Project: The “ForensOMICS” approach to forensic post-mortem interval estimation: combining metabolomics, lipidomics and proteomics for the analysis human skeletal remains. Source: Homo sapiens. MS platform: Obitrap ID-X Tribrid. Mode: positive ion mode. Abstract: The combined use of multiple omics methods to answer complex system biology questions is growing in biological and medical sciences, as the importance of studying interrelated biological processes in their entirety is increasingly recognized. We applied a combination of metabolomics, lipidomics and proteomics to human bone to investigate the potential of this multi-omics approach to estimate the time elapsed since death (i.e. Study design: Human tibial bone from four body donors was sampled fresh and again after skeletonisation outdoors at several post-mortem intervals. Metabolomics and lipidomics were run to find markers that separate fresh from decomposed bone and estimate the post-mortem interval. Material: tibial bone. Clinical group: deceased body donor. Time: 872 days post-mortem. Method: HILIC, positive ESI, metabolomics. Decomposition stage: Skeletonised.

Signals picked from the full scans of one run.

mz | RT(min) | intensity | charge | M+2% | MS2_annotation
333.203 | 1.79 | 1.1e6 | - | - |
437.326 | 1.79 | 1.1e6 | - | - |
442.316 | 1.79 | 1.0e6 | 1 | - |
439.341 | 1.79 | 1.0e6 | - | - |
604.456 | 1.79 | 9.7e5 | - | - |
292.227 | 1.79 | 9.6e5 | - | - |
469.352 | 1.79 | 9.5e5 | - | - |
342.300 | 1.79 | 9.1e5 | - | - | C20H40NO3+
500.358 | 1.79 | 8.8e5 | 1 | - |
336.222 | 1.79 | 7.7e5 | - | - |
290.211 | 1.79 | 7.6e5 | - | - |
125.096 | 1.79 | 6.5e5 | - | - |
267.195 | 1.79 | 6.4e5 | - | - |
609.471 | 1.80 | 2.4e6 | 1 | - |
607.456 | 1.80 | 2.0e6 | - | - |
660.502 | 1.80 | 9.2e5 | - | - |
656.472 | 1.80 | 9.0e5 | 1 | - |
502.373 | 1.80 | 8.7e5 | 1 | - |
538.373 | 1.80 | 8.1e5 | 1 | - |
611.486 | 1.81 | 1.6e6 | - | - |
195.137 | 1.81 | 1.2e6 | - | - |
482.347 | 1.81 | 9.9e5 | 1 | - |
587.429 | 1.81 | 9.1e5 | - | - |
213.148 | 1.81 | 7.7e5 | - | - |
790.614 | 1.81 | 7.1e5 | - | - |
526.409 | 1.81 | 6.5e5 | - | - |
300.252 | 1.82 | 7.2e5 | - | - |
335.219 | 1.83 | 3.9e6 | - | - |
315.252 | 1.83 | 2.4e6 | 1 | - |
674.482 | 1.83 | 1.3e6 | 1 | - |
297.242 | 1.84 | 1.6e7 | 1 | - |
948.717 | 1.84 | 1.2e7 | 1 | 16 |
904.691 | 1.84 | 1.2e7 | 1 | 14 |
322.201 | 1.84 | 1.1e7 | 1 | - | C18H28NO4+
992.744 | 1.84 | 1.1e7 | 1 | 23 |
860.665 | 1.84 | 9.0e6 | 1 | 16 |
832.634 | 1.84 | 7.6e6 | 1 | 12 |
788.608 | 1.84 | 5.6e6 | 1 | - |
744.582 | 1.84 | 4.7e6 | 1 | - |
342.263 | 1.84 | 3.7e6 | 1 | - | C19H36NO4+
